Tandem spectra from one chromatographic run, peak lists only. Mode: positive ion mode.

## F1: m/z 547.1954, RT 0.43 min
339.1148[3]  338.1093[22]  337.1049[100]  234.0845[2]  233.0792[15]

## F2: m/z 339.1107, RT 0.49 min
339.1112[6]  337.2076[6]  337.1061[100]  207.0212[5]  196.0636[6]  191.0186[5]
163.0756[39]  149.0594[10]  120.0826[10]  105.0342[56]

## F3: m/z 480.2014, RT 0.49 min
167.0899[8]  166.0867[90]  149.0604[11]  131.0490[5]  121.0841[10]  120.0809[100]

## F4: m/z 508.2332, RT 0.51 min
337.1010[8]  197.0117[5]  167.0909[8]  166.0874[83]  166.0617[8]  163.0741[19]
149.0592[9]  121.0841[4]  120.0810[100]  105.0317[8]

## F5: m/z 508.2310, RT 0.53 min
365.1035[10]  337.1039[15]  215.0226[6]  167.0906[12]  166.0869[100]  166.0570[7]
163.0717[6]  149.0604[18]  121.0851[7]  120.0809[81]

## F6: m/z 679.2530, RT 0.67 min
367.1447[2]  366.1392[23]  365.1367[100]  338.1079[10]  337.1049[51]

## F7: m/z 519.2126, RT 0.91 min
337.1049[5]  205.0974[24]  189.0739[15]  188.0709[100]  159.0925[3]  149.0589[3]
146.0609[10]

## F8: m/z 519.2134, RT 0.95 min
337.1109[5]  277.1914[3]  206.1021[4]  205.0973[22]  189.0747[17]  188.0712[100]
159.0915[5]  146.0603[11]  132.0800[2]

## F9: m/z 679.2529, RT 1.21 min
367.1404[2]  366.1412[20]  365.1368[100]  338.1089[13]  337.1047[54]

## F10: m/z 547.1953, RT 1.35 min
339.1097[2]  338.1086[23]  337.1049[100]  234.0828[3]  233.0792[13]

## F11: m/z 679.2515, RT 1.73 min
367.1450[3]  366.1400[21]  365.1367[100]  338.1099[8]  337.1053[47]

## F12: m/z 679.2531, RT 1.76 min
367.1429[3]  366.1407[24]  365.1372[100]  338.1095[12]  337.1058[53]

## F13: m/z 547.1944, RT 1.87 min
339.1104[4]  338.1082[18]  337.1056[100]  234.0826[2]  233.0781[14]

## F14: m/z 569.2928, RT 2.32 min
533.2734[7]  389.2308[10]  371.2204[23]  353.2072[16]  324.2016[21]  323.1977[100]
245.1869[12]  210.1156[7]  196.1331[20]  164.1073[12]

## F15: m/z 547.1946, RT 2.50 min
339.1136[4]  338.1086[18]  337.1057[100]  233.0783[10]

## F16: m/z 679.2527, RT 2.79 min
367.1419[2]  366.1415[21]  365.1375[100]  338.1091[9]  337.1051[55]

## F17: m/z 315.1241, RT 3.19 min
150.0643[9]  149.0604[100]  120.0812[11]  106.0371[3]  105.0336[36]

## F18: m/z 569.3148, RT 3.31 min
569.3156[100]  365.1406[3]  337.1133[3]  323.2024[4]  319.1063[2]  249.1143[5]
245.0973[3]  213.1255[17]  149.0619[6]  105.0340[2]

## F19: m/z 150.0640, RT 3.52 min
106.0383[6]  105.0353[100]  96.0546[2]  95.0499[28]  78.0430[3]  77.0396[19]

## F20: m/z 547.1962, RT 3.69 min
339.1126[2]  338.1095[21]  337.1064[100]  233.0794[15]

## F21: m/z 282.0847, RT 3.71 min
267.0558[9]  215.0232[100]  197.0138[52]  179.0013[38]  168.9908[8]  163.0271[8]
160.9897[13]  150.9817[9]  149.0612[28]  105.0345[72]

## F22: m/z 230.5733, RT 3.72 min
215.0242[73]  197.0136[45]  179.0026[28]  160.9925[13]  150.0651[10]  149.0603[61]
106.0367[9]  105.0345[100]  95.0501[12]  77.0398[13]

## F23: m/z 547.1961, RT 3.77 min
339.1128[3]  338.1096[21]  337.1064[100]  233.0808[13]

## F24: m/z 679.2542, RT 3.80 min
391.0891[4]  367.1446[3]  366.1410[22]  365.1378[100]  338.1095[12]  337.1065[54]

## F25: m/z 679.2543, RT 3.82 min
391.0888[3]  367.1418[2]  366.1428[24]  365.1376[100]  338.1096[9]  337.1063[56]

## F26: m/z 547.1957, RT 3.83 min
339.1108[2]  338.1102[20]  337.1069[100]  233.0802[12]

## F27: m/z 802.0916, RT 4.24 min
802.0921[30]  389.2176[27]  277.1369[16]  276.1358[83]  259.1092[18]  233.1694[15]
223.1068[20]  165.1040[55]  129.1037[25]  120.0812[100]

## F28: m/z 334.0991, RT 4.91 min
215.0243[4]  197.0140[2]  179.0030[2]  150.0643[10]  149.0608[100]  105.0344[37]

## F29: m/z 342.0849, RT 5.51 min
239.0043[4]  194.9763[3]  164.0811[8]  163.0766[77]  150.9861[4]  149.0615[11]
106.0380[9]  105.0342[100]  85.0287[8]  77.0400[3]

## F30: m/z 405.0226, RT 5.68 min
337.1039[5]  283.0293[11]  215.0219[7]  205.0419[6]  179.0051[5]  163.0759[9]
150.0643[8]  149.0613[100]  105.0333[34]

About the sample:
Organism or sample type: Homo sapiens
Instrument: maXis
Preparation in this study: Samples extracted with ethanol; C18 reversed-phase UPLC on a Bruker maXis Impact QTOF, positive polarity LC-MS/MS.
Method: C18 RP-UPLC maXis Impact positive mode
Material: feces
Clinical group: healthy late preterm infant
Accession: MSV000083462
